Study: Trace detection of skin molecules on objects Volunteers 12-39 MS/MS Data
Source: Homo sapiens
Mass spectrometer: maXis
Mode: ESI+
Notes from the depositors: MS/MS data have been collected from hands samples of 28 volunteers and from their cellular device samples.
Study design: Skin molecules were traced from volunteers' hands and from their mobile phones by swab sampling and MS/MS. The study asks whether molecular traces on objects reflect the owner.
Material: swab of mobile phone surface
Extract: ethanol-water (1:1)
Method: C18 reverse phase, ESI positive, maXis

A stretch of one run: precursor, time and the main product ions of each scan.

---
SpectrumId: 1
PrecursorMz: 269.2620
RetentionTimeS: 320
ms2:
- [111.116, 234]
- [139.038, 397]
- [158.963, 234]
- [167.144, 255]
- [169.052, 245]
- [209.171, 245]
- [236.210, 321]
- [246.098, 228]
- [252.210, 261]
- [269.260, 1000]

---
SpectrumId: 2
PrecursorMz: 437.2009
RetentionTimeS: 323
ms2:
- [206.976, 672]
- [239.147, 741]
- [239.178, 655]
- [245.932, 793]
- [304.822, 879]
- [359.959, 828]
- [401.250, 741]
- [402.083, 810]
- [435.098, 690]
- [435.290, 1000]

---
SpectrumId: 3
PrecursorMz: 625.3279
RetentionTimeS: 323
ms2:
- [180.107, 61]
- [211.088, 81]
- [247.132, 48]
- [437.214, 166]
- [437.282, 43]
- [438.219, 49]
- [577.127, 43]
- [588.380, 43]
- [623.321, 68]
- [625.320, 1000]

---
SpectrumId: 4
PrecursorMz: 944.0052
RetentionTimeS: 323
ms2:
- [196.133, 484]
- [268.270, 373]
- [341.129, 397]
- [437.188, 841]
- [493.278, 373]
- [505.275, 460]
- [527.174, 381]
- [530.338, 349]
- [737.359, 397]
- [943.995, 1000]

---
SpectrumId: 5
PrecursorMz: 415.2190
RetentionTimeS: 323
ms2:
- [103.053, 151]
- [117.076, 163]
- [119.084, 1000]
- [120.089, 174]
- [125.099, 160]
- [129.056, 163]
- [135.082, 397]
- [147.069, 154]
- [237.201, 149]
- [267.108, 177]

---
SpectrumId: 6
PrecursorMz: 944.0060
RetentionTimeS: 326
ms2:
- [221.833, 1000]
- [295.141, 895]
- [405.657, 965]
- [423.246, 842]
- [453.173, 965]
- [475.176, 895]
- [527.335, 825]
- [629.248, 860]
- [647.305, 860]
- [868.536, 913]

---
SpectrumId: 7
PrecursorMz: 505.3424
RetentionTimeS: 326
ms2:
- [89.055, 223]
- [176.996, 240]
- [248.804, 249]
- [333.173, 215]
- [333.216, 240]
- [408.727, 227]
- [412.814, 253]
- [432.899, 236]
- [437.202, 348]
- [505.338, 1000]

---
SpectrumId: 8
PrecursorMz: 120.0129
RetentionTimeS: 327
ms2:
- [78.986, 365]
- [102.010, 223]
- [106.034, 372]
- [110.844, 216]
- [120.012, 1000]

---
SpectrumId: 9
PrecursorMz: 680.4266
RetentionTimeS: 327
ms2:
- [90.066, 235]
- [184.076, 205]
- [280.874, 193]
- [286.703, 205]
- [297.178, 254]
- [354.136, 227]
- [437.193, 1000]
- [567.292, 193]
- [622.756, 227]
- [644.424, 216]

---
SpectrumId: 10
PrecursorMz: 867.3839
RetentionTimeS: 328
ms2:
- [219.093, 307]
- [241.040, 360]
- [348.887, 393]
- [363.281, 420]
- [440.203, 300]
- [453.166, 1000]
- [455.152, 520]
- [462.205, 333]
- [518.771, 307]
- [780.127, 367]

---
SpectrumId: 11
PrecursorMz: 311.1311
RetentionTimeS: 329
ms2:
- [85.101, 1000]
- [99.115, 407]
- [113.130, 731]
- [142.939, 741]
- [143.114, 472]
- [150.970, 380]
- [164.178, 491]
- [201.159, 380]
- [240.124, 472]
- [311.127, 667]

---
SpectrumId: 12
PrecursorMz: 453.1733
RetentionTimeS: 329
ms2:
- [123.084, 891]
- [128.084, 818]
- [201.133, 946]
- [221.138, 928]
- [363.242, 982]
- [369.275, 964]
- [383.172, 873]
- [417.859, 818]
- [423.746, 837]
- [435.260, 1000]

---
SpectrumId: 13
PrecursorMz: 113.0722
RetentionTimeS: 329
ms2:
- [86.059, 1000]
- [102.010, 444]
- [113.075, 926]

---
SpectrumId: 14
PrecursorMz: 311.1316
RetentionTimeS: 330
ms2:
- [75.906, 62]
- [85.103, 161]
- [98.113, 64]
- [99.117, 141]
- [113.136, 56]
- [142.939, 84]
- [251.982, 57]
- [283.174, 67]
- [291.192, 62]
- [311.128, 1000]

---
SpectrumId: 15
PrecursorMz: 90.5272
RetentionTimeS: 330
ms2:
- [79.017, 974]
- [80.020, 469]
- [88.024, 1000]
- [90.529, 557]

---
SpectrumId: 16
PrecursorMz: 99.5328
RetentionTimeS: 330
ms2:
- [88.041, 865]
- [96.011, 984]
- [97.027, 1000]

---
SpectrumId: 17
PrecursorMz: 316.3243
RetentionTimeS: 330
ms2:
- [88.074, 897]
- [95.086, 793]
- [106.103, 828]
- [149.057, 1000]
- [199.133, 793]
- [269.199, 759]
- [285.078, 897]
- [305.681, 742]
- [306.147, 983]
- [314.244, 776]

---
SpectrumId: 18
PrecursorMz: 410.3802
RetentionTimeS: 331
ms2:
- [99.047, 785]
- [135.121, 1000]
- [159.106, 708]
- [170.151, 692]
- [184.165, 692]
- [205.192, 769]
- [236.107, 723]
- [236.201, 907]
- [350.340, 985]
- [376.324, 723]

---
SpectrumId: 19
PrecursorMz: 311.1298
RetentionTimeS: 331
ms2:
- [97.103, 194]
- [127.146, 298]
- [141.164, 194]
- [142.931, 326]
- [207.099, 217]
- [245.160, 178]
- [273.195, 244]
- [276.899, 198]
- [292.122, 229]
- [311.127, 1000]

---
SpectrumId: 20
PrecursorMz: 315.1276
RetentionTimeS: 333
ms2:
- [91.866, 47]
- [99.118, 58]
- [105.034, 176]
- [106.034, 46]
- [132.042, 50]
- [149.060, 1000]
- [149.103, 50]
- [150.064, 90]
- [276.003, 52]
- [295.176, 50]

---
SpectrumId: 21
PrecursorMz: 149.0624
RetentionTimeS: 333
ms2:
- [105.037, 42]
- [131.971, 55]
- [132.003, 69]
- [146.034, 61]
- [149.060, 1000]

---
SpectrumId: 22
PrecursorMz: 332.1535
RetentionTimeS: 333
ms2:
- [105.030, 216]
- [105.074, 180]
- [118.008, 169]
- [149.060, 1000]
- [150.058, 345]
- [150.073, 151]
- [160.990, 176]
- [216.119, 205]
- [247.088, 162]
- [315.123, 212]

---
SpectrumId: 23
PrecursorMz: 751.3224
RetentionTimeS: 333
ms2:
- [153.084, 182]
- [245.145, 203]
- [332.847, 230]
- [337.106, 385]
- [389.260, 168]
- [401.207, 168]
- [437.195, 1000]
- [438.196, 491]
- [620.851, 172]
- [749.416, 210]

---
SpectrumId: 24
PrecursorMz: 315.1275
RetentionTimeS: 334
ms2:
- [86.100, 70]
- [105.032, 151]
- [107.003, 68]
- [122.102, 82]
- [149.060, 1000]
- [150.019, 60]
- [150.065, 297]
- [175.101, 69]
- [219.078, 60]
- [298.305, 64]

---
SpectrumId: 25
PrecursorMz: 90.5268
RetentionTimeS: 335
ms2:
- [79.018, 920]
- [86.052, 124]
- [86.965, 124]
- [87.890, 328]
- [88.022, 1000]
- [88.098, 175]
- [89.027, 124]

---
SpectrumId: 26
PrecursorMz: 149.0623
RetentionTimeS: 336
ms2:
- [80.993, 500]
- [88.022, 483]
- [90.977, 500]
- [98.859, 219]
- [105.032, 1000]
- [131.998, 333]
- [133.010, 474]

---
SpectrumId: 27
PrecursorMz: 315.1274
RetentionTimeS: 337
ms2:
- [88.078, 87]
- [105.033, 267]
- [106.083, 188]
- [149.019, 83]
- [149.060, 1000]
- [149.126, 115]
- [150.064, 264]
- [229.110, 94]
- [246.080, 98]
- [298.320, 121]

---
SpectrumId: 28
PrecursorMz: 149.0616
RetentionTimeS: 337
ms2:
- [90.977, 406]
- [105.032, 613]
- [122.060, 423]
- [130.961, 469]
- [132.007, 387]
- [132.039, 541]
- [149.058, 1000]

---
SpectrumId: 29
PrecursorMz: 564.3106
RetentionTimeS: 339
ms2:
- [167.113, 348]
- [189.115, 366]
- [248.099, 379]
- [250.180, 323]
- [259.135, 360]
- [305.997, 460]
- [337.105, 1000]
- [525.550, 311]
- [561.344, 460]
- [561.880, 323]

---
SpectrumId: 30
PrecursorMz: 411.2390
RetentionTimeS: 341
ms2:
- [125.050, 203]
- [192.063, 207]
- [313.201, 203]
- [360.246, 203]
- [375.205, 216]
- [378.185, 224]
- [384.441, 216]
- [394.183, 228]
- [404.675, 211]
- [411.237, 1000]

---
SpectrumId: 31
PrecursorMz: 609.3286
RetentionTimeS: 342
ms2:
- [173.125, 264]
- [181.130, 296]
- [183.138, 310]
- [337.109, 574]
- [421.209, 380]
- [588.341, 315]
- [603.785, 287]
- [607.343, 315]
- [607.390, 551]
- [609.330, 1000]

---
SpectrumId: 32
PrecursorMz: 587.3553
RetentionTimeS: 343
ms2:
- [133.095, 424]
- [189.112, 465]
- [227.132, 701]
- [253.820, 465]
- [294.953, 493]
- [380.695, 410]
- [399.229, 431]
- [415.240, 500]
- [569.334, 1000]
- [585.287, 396]

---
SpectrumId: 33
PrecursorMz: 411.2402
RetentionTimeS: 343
ms2:
- [111.120, 434]
- [156.140, 500]
- [165.129, 484]
- [171.145, 524]
- [243.097, 500]
- [254.136, 475]
- [283.178, 565]
- [346.143, 524]
- [393.342, 426]
- [411.239, 1000]

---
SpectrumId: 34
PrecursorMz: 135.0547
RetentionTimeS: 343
ms2:
- [86.061, 377]
- [115.971, 384]
- [123.961, 377]
- [124.025, 130]
- [135.052, 1000]

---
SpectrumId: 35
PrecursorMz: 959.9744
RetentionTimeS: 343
ms2:
- [114.936, 326]
- [144.065, 439]
- [225.109, 356]
- [227.181, 417]
- [288.936, 341]
- [830.204, 318]
- [892.414, 356]
- [892.658, 394]
- [957.542, 318]
- [959.977, 1000]

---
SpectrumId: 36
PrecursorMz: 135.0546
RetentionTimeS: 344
ms2:
- [107.083, 108]
- [121.089, 95]
- [135.052, 1000]

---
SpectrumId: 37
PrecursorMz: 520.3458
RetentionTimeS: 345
ms2:
- [104.109, 302]
- [156.953, 249]
- [184.072, 1000]
- [185.082, 212]
- [202.118, 208]
- [291.161, 220]
- [365.178, 261]
- [477.281, 212]
- [518.349, 220]
- [518.394, 220]

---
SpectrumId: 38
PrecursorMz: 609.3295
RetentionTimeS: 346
ms2:
- [155.033, 158]
- [289.227, 184]
- [336.878, 263]
- [337.113, 161]
- [421.215, 247]
- [421.268, 164]
- [437.209, 273]
- [607.353, 234]
- [607.434, 194]
- [609.331, 1000]

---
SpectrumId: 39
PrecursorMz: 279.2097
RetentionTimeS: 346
ms2:
- [108.093, 879]
- [184.973, 879]
- [200.004, 914]
- [200.919, 931]
- [216.961, 776]
- [219.176, 965]
- [221.182, 776]
- [237.147, 1000]
- [255.069, 759]
- [261.178, 811]

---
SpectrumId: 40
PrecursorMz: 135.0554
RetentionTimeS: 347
ms2:
- [83.069, 135]
- [99.986, 230]
- [100.023, 357]
- [107.097, 278]
- [117.962, 254]
- [135.055, 1000]

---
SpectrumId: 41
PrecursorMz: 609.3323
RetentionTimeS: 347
ms2:
- [155.113, 229]
- [199.178, 238]
- [227.949, 251]
- [315.310, 251]
- [333.674, 269]
- [337.865, 238]
- [437.218, 372]
- [537.535, 247]
- [607.404, 740]
- [609.328, 1000]

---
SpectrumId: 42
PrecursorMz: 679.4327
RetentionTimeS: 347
ms2:
- [93.072, 313]
- [209.148, 313]
- [282.991, 354]
- [303.027, 354]
- [443.095, 333]
- [604.260, 354]
- [662.372, 388]
- [677.371, 435]
- [677.417, 320]
- [679.426, 1000]

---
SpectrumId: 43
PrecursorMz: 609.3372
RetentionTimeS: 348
ms2:
- [183.135, 737]
- [249.181, 671]
- [429.376, 698]
- [437.212, 763]
- [511.270, 763]
- [578.333, 724]
- [588.709, 921]
- [607.375, 1000]
- [607.412, 961]
- [607.711, 882]

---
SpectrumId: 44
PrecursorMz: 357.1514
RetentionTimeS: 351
ms2:
- [82.011, 488]
- [142.933, 472]
- [263.290, 440]
- [288.924, 408]
- [296.293, 408]
- [316.239, 456]
- [335.110, 416]
- [355.150, 1000]
- [355.224, 624]
- [355.277, 592]

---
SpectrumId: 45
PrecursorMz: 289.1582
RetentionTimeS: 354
ms2:
- [160.955, 72]
- [177.040, 143]
- [191.997, 67]
- [211.903, 67]
- [216.118, 74]
- [224.126, 70]
- [242.072, 71]
- [260.937, 78]
- [268.166, 84]
- [289.155, 1000]

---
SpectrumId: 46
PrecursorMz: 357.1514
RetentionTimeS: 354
ms2:
- [99.083, 323]
- [142.131, 348]
- [197.078, 297]
- [201.153, 394]
- [214.007, 297]
- [296.296, 297]
- [297.232, 303]
- [320.853, 290]
- [355.154, 1000]
- [355.287, 303]

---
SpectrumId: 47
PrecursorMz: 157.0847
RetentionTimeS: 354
ms2:
- [75.860, 250]
- [90.977, 317]
- [97.011, 244]
- [134.477, 293]
- [157.085, 1000]

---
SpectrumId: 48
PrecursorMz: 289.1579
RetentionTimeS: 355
ms2:
- [141.054, 70]
- [145.112, 69]
- [177.032, 62]
- [179.078, 61]
- [188.087, 70]
- [219.176, 74]
- [233.092, 176]
- [245.048, 61]
- [265.917, 61]
- [289.154, 1000]

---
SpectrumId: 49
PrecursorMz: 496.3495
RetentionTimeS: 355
ms2:
- [184.079, 1000]
- [226.954, 848]
- [264.082, 764]
- [285.183, 792]
- [342.192, 667]
- [473.275, 750]
- [474.747, 681]
- [487.233, 903]
- [489.740, 792]
- [494.246, 653]

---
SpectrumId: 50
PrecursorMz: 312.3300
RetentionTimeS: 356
ms2:
- [85.100, 1000]
- [99.117, 437]
- [159.138, 348]
- [171.023, 504]
- [182.958, 444]
- [183.103, 333]
- [192.954, 422]
- [270.768, 378]
- [289.734, 437]
- [294.220, 385]

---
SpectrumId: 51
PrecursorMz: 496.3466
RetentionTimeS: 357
ms2:
- [104.105, 449]
- [158.973, 153]
- [184.072, 976]
- [224.125, 194]
- [313.277, 167]
- [364.190, 153]
- [424.187, 194]
- [478.329, 221]
- [494.277, 156]
- [496.340, 1000]

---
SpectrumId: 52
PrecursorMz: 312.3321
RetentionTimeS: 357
ms2:
- [81.073, 794]
- [85.101, 750]
- [113.132, 1000]
- [127.150, 779]
- [169.189, 750]
- [170.186, 721]
- [179.094, 750]
- [209.067, 706]
- [284.132, 779]
- [292.197, 794]

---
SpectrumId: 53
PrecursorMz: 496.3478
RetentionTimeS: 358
ms2:
- [104.108, 361]
- [144.070, 177]
- [184.068, 479]
- [247.151, 187]
- [258.108, 171]
- [321.869, 167]
- [370.908, 171]
- [415.732, 184]
- [478.335, 282]
- [496.342, 1000]

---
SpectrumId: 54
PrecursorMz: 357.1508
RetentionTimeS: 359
ms2:
- [163.145, 778]
- [196.116, 790]
- [223.028, 593]
- [232.151, 753]
- [296.294, 692]
- [297.767, 741]
- [317.177, 1000]
- [317.248, 556]
- [355.154, 889]
- [355.314, 605]

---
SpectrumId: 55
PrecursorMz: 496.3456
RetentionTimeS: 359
ms2:
- [104.106, 403]
- [117.094, 183]
- [184.071, 630]
- [192.105, 183]
- [419.715, 291]
- [438.186, 179]
- [474.305, 231]
- [479.335, 202]
- [492.762, 216]
- [496.339, 1000]

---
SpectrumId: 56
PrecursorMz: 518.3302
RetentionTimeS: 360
ms2:
- [129.072, 549]
- [191.103, 477]
- [200.142, 477]
- [279.233, 513]
- [309.161, 622]
- [328.205, 495]
- [415.237, 486]
- [499.766, 532]
- [507.502, 693]
- [518.324, 1000]

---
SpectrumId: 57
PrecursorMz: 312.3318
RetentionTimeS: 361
ms2:
- [75.029, 467]
- [85.101, 1000]
- [86.103, 476]
- [97.098, 467]
- [109.113, 581]
- [113.133, 943]
- [127.151, 543]
- [142.171, 495]
- [248.879, 505]
- [291.090, 533]

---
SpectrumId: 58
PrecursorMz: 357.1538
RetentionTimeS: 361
ms2:
- [107.071, 1000]
- [114.058, 578]
- [264.234, 591]
- [288.939, 615]
- [296.318, 603]
- [301.240, 687]
- [319.665, 518]
- [332.225, 542]
- [355.155, 940]
- [355.215, 506]

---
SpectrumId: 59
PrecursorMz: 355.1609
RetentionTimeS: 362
ms2:
- [99.065, 388]
- [107.070, 1000]
- [112.081, 388]
- [113.129, 358]
- [147.071, 396]
- [204.930, 373]
- [220.931, 642]
- [277.279, 381]
- [296.307, 448]
- [353.270, 463]

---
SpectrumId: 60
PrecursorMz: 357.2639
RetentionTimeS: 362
ms2:
- [85.104, 360]
- [89.059, 182]
- [107.069, 269]
- [110.071, 178]
- [153.968, 210]
- [288.925, 238]
- [297.229, 182]
- [328.053, 185]
- [355.147, 241]
- [357.264, 1000]
